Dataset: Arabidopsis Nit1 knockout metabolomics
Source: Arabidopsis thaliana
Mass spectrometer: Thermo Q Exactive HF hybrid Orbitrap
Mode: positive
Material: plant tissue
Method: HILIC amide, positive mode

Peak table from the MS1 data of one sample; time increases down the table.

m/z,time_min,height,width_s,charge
146.0811,7.72,2.1e6,4,1
194.1027,7.72,1.6e6,6,1
131.1294,7.72,1.6e6,7,-
163.0902,7.72,1.4e6,22,-
349.1110,7.72,1.1e6,7,-
101.0422,7.72,1.1e6,31,-
219.1343,7.72,7.7e5,3,-
325.1400,7.73,4.6e6,3,1
333.1162,7.73,3.0e6,4,1
341.0850,7.73,2.0e6,2,1
206.1027,7.73,1.7e6,4,1
349.0904,7.73,1.6e6,4,1
154.0977,7.73,1.4e6,2,-
328.1608,7.73,1.2e6,5,1
139.0980,7.73,8.5e5,13,-
98.0603,7.74,4.0e6,3,1
357.0591,7.74,9.5e5,2,-
141.0661,7.74,7.9e5,2,-
252.1082,7.74,7.9e5,7,1
191.1216,7.75,1.8e6,15,-
227.0643,7.75,1.1e6,2,-
205.0824,7.75,7.8e5,2,-
129.0370,7.75,1.8e6,16,-
203.0530,7.75,1.5e6,2,-
363.1670,7.75,1.3e6,2,1
243.0383,7.75,9.9e5,2,-
307.1007,7.75,8.8e5,2,-
205.1187,7.76,4.0e6,3,1
365.0858,7.76,9.2e5,7,-
352.1478,7.77,2.1e6,3,1
234.0436,7.77,1.1e6,2,-
185.1651,7.77,8.9e5,5,1
245.0062,7.78,6.5e6,3,1
240.1710,7.78,5.3e6,3,1
162.1127,7.79,2.4e6,3,1
224.0769,7.79,2.3e6,3,1
400.1470,7.79,1.2e6,3,-
180.0692,7.79,2.8e6,2,-
231.1706,7.79,2.5e6,2,1
198.0376,7.79,2.0e6,2,-
118.0653,7.79,1.6e6,2,1
176.0556,7.79,1.5e6,2,-
214.0119,7.79,1.3e6,2,-
114.0552,7.79,1.1e6,4,-
81.0449,7.79,7.6e5,3,-
141.0006,7.80,1.9e6,37,-
197.0481,7.80,8.2e5,10,-
132.0657,7.81,6.1e6,4,1
220.1183,7.81,3.4e6,2,1
150.0763,7.81,2.3e6,4,1
335.1317,7.81,9.7e5,2,-
321.1161,7.82,4.9e6,5,1
337.0900,7.82,2.8e6,5,1
187.1080,7.82,2.7e6,3,-
118.0653,7.82,1.8e6,3,-
129.0659,7.82,1.7e6,2,-
445.1572,7.82,1.4e6,3,1
100.0759,7.82,7.2e6,7,-
344.1921,7.82,8.1e5,5,-
149.0922,7.83,8.7e5,3,-
307.1005,7.83,8.5e5,3,-
74.0966,7.84,3.7e6,9,-
118.0864,7.84,3.5e6,10,-
428.1768,7.84,1.7e6,3,1
295.1405,7.84,1.6e6,3,1
67.5229,7.84,1.4e6,3,-
323.1640,7.84,1.4e6,2,1
235.1114,7.84,1.3e6,3,-
243.1819,7.84,1.2e6,3,-
190.1440,7.84,1.1e6,11,-
102.1279,7.84,1.1e6,34,-
67.5240,7.84,9.0e5,3,-
433.1314,7.84,8.9e5,4,-
516.2308,7.85,2.1e6,3,1
538.2127,7.85,9.9e5,4,1
437.1496,7.85,8.3e5,2,-
554.1868,7.85,8.1e5,4,1
261.1086,7.85,3.3e6,3,1
86.0602,7.85,2.4e6,2,-
561.2886,7.85,9.8e5,3,1
120.0657,7.86,1.1e6,2,-
247.0928,7.86,8.2e5,2,-
175.1080,7.86,8.1e5,5,-
245.1500,7.88,1.8e6,4,1
300.1083,7.89,1.4e6,2,1
355.1140,7.89,1.2e6,2,1
302.1715,7.89,1.1e6,3,-
138.0551,7.89,1.0e6,3,-
484.1430,7.89,8.4e5,3,1
116.0708,7.89,7.1e6,8,-
464.2875,7.89,6.9e6,2,1
314.1827,7.89,5.5e6,5,1
431.1853,7.89,5.2e6,4,1
236.1132,7.89,2.5e6,4,1
292.2023,7.89,2.0e6,6,1
169.0974,7.89,1.9e6,7,-
148.0969,7.89,1.6e6,6,-
129.0370,7.89,1.6e6,25,-
61.0400,7.89,1.3e6,5,-
144.9824,7.89,8.6e5,36,-
276.1744,7.89,8.4e5,3,-
227.1392,7.89,8.3e5,2,-
247.1292,7.90,2.0e6,3,1
362.0865,7.90,1.4e6,3,1
200.1032,7.90,1.0e6,3,-
243.0479,7.90,8.8e5,3,-
259.0217,7.90,8.4e5,3,-
220.1183,7.91,3.9e6,3,1
204.0870,7.91,3.3e6,3,1
261.1450,7.91,1.0e6,3,-
447.1588,7.91,7.6e5,4,-
234.0669,7.92,1.2e6,9,-
193.0711,7.92,8.6e5,6,-
529.2222,7.92,8.3e5,4,1
149.0269,7.92,3.5e6,2,-
230.1027,7.92,2.6e6,3,1
180.0691,7.92,1.7e6,4,1
219.1343,7.92,1.3e6,5,1
406.1148,7.92,9.1e5,3,-
162.0956,7.93,1.7e6,3,-
234.1089,7.94,1.4e6,2,-
93.0740,7.94,7.7e5,2,-
375.1153,7.95,2.1e6,3,-
605.2062,7.95,1.0e6,2,-
323.2121,7.95,8.0e5,2,-
269.1844,7.95,4.2e6,2,1
72.0446,7.95,1.2e6,3,-
110.0272,7.95,1.1e6,3,-
471.1175,7.95,9.2e5,3,-
230.1867,7.95,7.9e5,7,-
136.0928,7.96,3.5e6,2,-
258.1453,7.96,3.4e6,3,1
323.1244,7.96,1.9e6,3,1
233.1134,7.96,1.8e6,4,-
349.1115,7.96,1.5e6,2,-
227.1142,7.96,1.5e6,3,-
146.1654,7.96,9.2e5,19,-
515.2607,7.96,8.9e5,3,-
212.1033,7.96,8.4e5,3,-
249.0375,7.97,4.5e6,5,1
144.0658,7.97,4.2e6,4,1
235.1115,7.97,2.6e6,4,-
365.0852,7.97,1.0e6,2,-
553.1439,7.97,8.2e5,2,-
300.1294,7.97,3.9e6,3,1
86.0602,7.97,2.2e6,3,-
286.1766,7.97,1.7e6,4,1
365.1825,7.97,1.7e6,3,1
206.0850,7.97,1.6e6,2,-
303.1380,7.98,1.6e6,3,-
91.0521,7.98,9.2e5,4,-
158.0273,7.99,5.0e6,12,-
337.1400,7.99,1.3e6,3,1
265.0680,7.99,1.3e6,4,1
214.1021,7.99,7.6e5,21,-
436.1456,7.99,1.9e6,2,1
397.1542,7.99,1.8e6,2,-
304.1773,7.99,1.1e6,3,-
241.0745,7.99,1.1e6,16,-
252.1274,7.99,9.9e5,3,-
259.1406,7.99,9.7e5,3,-
366.1700,7.99,7.8e5,3,-
198.0877,8.00,3.8e6,3,1
332.1457,8.00,3.4e6,3,1
357.2138,8.00,1.6e6,3,1
419.1128,8.00,9.9e5,2,1
260.1611,8.00,9.9e5,3,-
258.0977,8.00,9.1e5,3,-
293.1348,8.01,6.8e6,5,1
280.1396,8.01,4.6e6,7,1
194.1027,8.01,4.2e6,6,1
266.1603,8.01,3.1e6,2,1
118.0864,8.01,3.1e6,5,-
173.0560,8.01,1.6e6,7,-
407.0779,8.01,1.4e6,2,1
391.1041,8.01,1.3e6,2,-
187.1081,8.01,1.0e6,7,-
245.1499,8.01,9.7e5,3,-
262.1290,8.01,8.4e5,6,-
170.1178,8.01,8.2e5,27,-
256.0820,8.02,3.4e6,3,1
120.0657,8.02,2.7e6,2,-
180.0870,8.02,3.8e6,6,-
203.1030,8.02,1.5e6,4,1
176.0920,8.03,4.4e6,4,1
541.1828,8.03,1.7e6,2,1
162.0763,8.04,5.5e6,6,-
275.1243,8.04,4.7e6,2,1
341.0963,8.04,1.6e6,2,-
357.0698,8.04,1.4e6,2,-
122.0814,8.04,1.0e6,4,-
319.1140,8.04,8.1e5,2,-
183.0744,8.04,7.7e5,2,-
335.0955,8.04,7.6e5,7,-
187.1557,8.05,4.4e6,3,1
74.0966,8.05,2.8e6,23,-
381.0623,8.05,2.3e6,3,1
102.0916,8.05,1.4e6,4,-
372.0843,8.05,1.0e6,2,-
302.1451,8.06,7.1e6,4,1
374.1663,8.06,6.1e6,4,1
205.1187,8.06,3.4e6,4,1
365.0883,8.06,2.8e6,3,1
184.1812,8.06,1.2e6,3,1
360.1328,8.06,8.8e5,3,-
432.2081,8.06,8.3e5,3,-
132.0657,8.06,6.9e6,3,-
123.0654,8.06,2.3e6,4,-
285.1186,8.06,2.1e6,4,1
330.1764,8.06,1.9e6,4,1
349.1149,8.06,1.8e6,3,1
215.1141,8.06,1.2e6,3,-
305.1460,8.06,1.2e6,4,1
105.0549,8.06,8.6e5,4,-
212.0227,8.07,1.6e6,3,-
258.1187,8.08,2.4e6,3,1
279.0482,8.08,1.2e6,3,-
146.0812,8.08,7.0e6,3,1
233.0925,8.08,6.1e6,3,1
130.0501,8.08,5.2e6,3,1
263.0742,8.08,5.0e6,3,1
395.1932,8.08,3.6e6,2,1
147.0766,8.08,3.3e6,11,1
248.1133,8.08,2.4e6,3,1
192.0869,8.08,1.6e6,3,1
192.0692,8.08,1.6e6,3,-
174.0763,8.08,1.2e6,3,-
302.0674,8.08,1.1e6,2,-
223.0816,8.08,9.2e5,3,-
280.0854,8.09,4.1e6,2,1
413.1061,8.09,3.2e6,2,1
228.1711,8.09,2.2e6,3,-
429.0801,8.09,1.4e6,2,1
325.1432,8.09,1.3e6,2,-
393.1197,8.09,7.7e5,3,-
209.0846,8.10,8.1e5,3,-
240.2075,8.10,7.9e5,3,-
83.0605,8.11,2.4e6,3,-
429.1333,8.11,1.8e6,3,1
113.0000,8.11,1.6e6,4,-
134.0974,8.11,1.7e6,2,-
189.1236,8.12,6.4e6,3,1
287.0701,8.12,6.2e6,3,1
404.1769,8.12,4.3e6,3,1
213.0640,8.12,1.7e6,4,-
112.0871,8.12,1.6e6,4,-
303.1668,8.12,1.6e6,2,-
200.1761,8.12,1.2e6,3,1
112.0759,8.13,3.0e6,3,-
217.1187,8.13,2.8e6,4,1
197.0899,8.13,2.3e6,3,-
70.0653,8.13,2.2e6,4,-
230.1980,8.13,1.7e6,2,-
349.2088,8.13,1.6e6,2,-
416.1769,8.13,1.5e6,2,-
176.1048,8.13,1.3e6,4,-
319.1005,8.13,1.3e6,4,-
360.1507,8.13,8.5e5,3,-
84.0446,8.14,2.1e6,32,-
330.1399,8.14,1.4e6,4,1
335.0746,8.14,1.1e6,4,1
265.1221,8.14,8.3e5,4,-
100.0759,8.14,7.3e6,4,-
419.1453,8.14,1.2e6,2,-
222.0799,8.14,1.0e6,4,-
494.1878,8.14,9.4e5,3,-
232.0584,8.14,8.5e5,3,-
435.0906,8.14,8.5e5,5,-
329.1349,8.14,8.1e5,3,-
164.0708,8.15,1.8e6,3,-
248.0323,8.15,9.2e5,3,-
187.1081,8.16,4.0e6,3,-
177.0872,8.16,3.2e6,4,-
306.0491,8.16,3.2e6,3,1
162.0950,8.16,2.2e6,3,-
328.0313,8.16,8.5e5,3,-
150.0763,8.16,7.9e5,5,-
203.1142,8.17,5.7e6,4,1
219.0979,8.17,5.2e6,5,1
278.1240,8.17,4.0e6,7,1
118.0865,8.17,3.2e6,11,-
249.1085,8.17,2.3e6,7,1
259.0429,8.17,1.7e6,4,-
416.1195,8.17,1.1e6,4,-
249.0374,8.17,9.2e5,6,-
356.1195,8.17,9.1e5,5,-
259.0930,8.17,9.0e5,4,-
245.0063,8.17,1.2e6,2,-
286.1418,8.17,8.0e5,3,-
229.0324,8.18,1.4e6,3,-
277.1035,8.19,3.0e6,3,1
286.0927,8.19,2.5e6,4,1
184.0721,8.19,2.3e6,3,1
222.0980,8.19,2.3e6,5,1
275.0169,8.19,1.8e6,4,1
204.0871,8.19,1.3e6,4,-
252.1268,8.19,8.3e5,6,-
241.0823,8.20,1.3e6,4,1
131.1294,8.20,1.2e6,4,-
252.1082,8.20,1.1e6,5,1
175.1192,8.20,9.9e5,5,-
349.1724,8.20,9.3e5,4,1
365.1061,8.20,7.8e5,4,1
247.1292,8.20,2.7e6,3,-
116.0708,8.21,6.6e6,13,1
261.1086,8.21,1.8e6,3,1
71.0493,8.21,1.1e6,3,-
165.0872,8.21,9.4e5,3,-
135.0847,8.22,6.0e6,3,1
102.0552,8.23,4.7e6,5,-
132.0479,8.23,2.4e6,15,-
502.2629,8.23,1.5e6,3,1
314.1100,8.23,5.7e6,3,1
346.0554,8.23,2.0e6,3,1
73.0289,8.25,1.3e6,4,-
64.0201,8.26,2.4e6,4,-
199.1889,8.26,1.2e6,50,-
232.1199,8.26,1.1e6,31,-
64.0191,8.27,4.0e6,4,-
344.0758,8.27,7.9e5,5,-
331.1505,8.27,4.7e6,3,1
289.1220,8.27,1.4e6,2,-
245.1611,8.27,9.9e5,5,-
488.2106,8.27,8.0e5,2,-
388.1356,8.28,4.5e6,3,1
170.1654,8.28,3.6e6,3,-
125.0711,8.28,1.4e6,4,-
184.0735,8.28,1.2e6,3,-
349.2086,8.28,1.2e6,2,-
207.0803,8.28,1.1e6,2,-
97.0762,8.28,9.1e5,3,-
261.0909,8.28,8.7e5,2,-
196.0643,8.28,8.6e5,6,-
164.0921,8.28,7.7e5,5,-
176.1051,8.28,3.7e6,2,-
118.0864,8.28,3.4e6,11,-
206.1026,8.28,3.3e6,4,1
70.0653,8.28,2.6e6,2,-
152.0569,8.28,2.4e6,3,-
139.0868,8.28,1.5e6,3,-
102.1279,8.28,1.0e6,15,-
312.1306,8.29,2.4e6,3,-
146.1653,8.29,1.1e6,13,-
233.1209,8.29,1.0e6,9,-
97.0285,8.30,4.1e6,1,-
254.1137,8.30,2.2e6,3,-
251.1064,8.30,1.9e6,3,-
517.2247,8.30,1.8e6,3,-
143.0818,8.30,9.0e5,4,-
100.0759,8.31,7.2e6,4,-
256.1023,8.31,4.1e6,3,-
222.0798,8.31,4.0e6,6,1
238.0924,8.31,3.2e6,2,-
462.1824,8.31,3.1e6,3,1
176.0920,8.31,3.0e6,3,-
289.0922,8.32,6.6e6,4,1
147.0765,8.32,6.5e6,2,-
400.1454,8.32,6.0e6,2,1
198.0975,8.32,4.9e6,4,-
263.0878,8.32,4.0e6,2,-
342.1399,8.32,3.5e6,2,1
69.0337,8.32,2.9e6,4,-
99.0442,8.32,2.4e6,3,-
527.1589,8.32,2.1e6,3,1
347.0952,8.32,1.9e6,2,-
358.1350,8.32,1.8e6,2,1
239.0587,8.32,1.7e6,2,-
109.0286,8.32,1.6e6,3,-
580.2091,8.32,1.6e6,2,1
168.0658,8.32,1.4e6,3,-
363.0692,8.32,1.3e6,2,-
509.1483,8.32,1.3e6,2,-
90.0375,8.32,1.3e6,4,-
382.0832,8.32,1.2e6,8,-
510.1723,8.32,1.1e6,2,-
204.0869,8.32,1.1e6,3,-
252.1082,8.32,1.1e6,8,-
115.0392,8.32,1.1e6,4,-
271.0817,8.32,1.0e6,3,-
522.2034,8.32,9.5e5,2,-
562.1986,8.32,8.4e5,2,-
259.0817,8.33,3.6e6,4,1
307.1028,8.33,2.7e6,4,1
90.0357,8.33,2.2e6,4,-
300.1292,8.33,1.9e6,2,1
246.1452,8.33,1.6e6,3,-
277.0923,8.33,8.1e5,4,-
210.0799,8.33,2.4e6,5,-
252.1445,8.33,1.6e6,3,1
340.1245,8.33,8.8e5,5,-
234.0976,8.34,2.2e6,4,-
261.1084,8.34,1.7e6,3,-
174.0877,8.34,1.2e6,5,-
292.1330,8.35,7.2e6,3,1
144.0658,8.35,3.0e6,3,1
143.1545,8.35,2.2e6,3,1
504.1930,8.35,2.2e6,3,1
298.1323,8.35,2.7e6,8,1
209.0447,8.35,8.7e5,3,-
130.0865,8.36,1.4e6,3,-
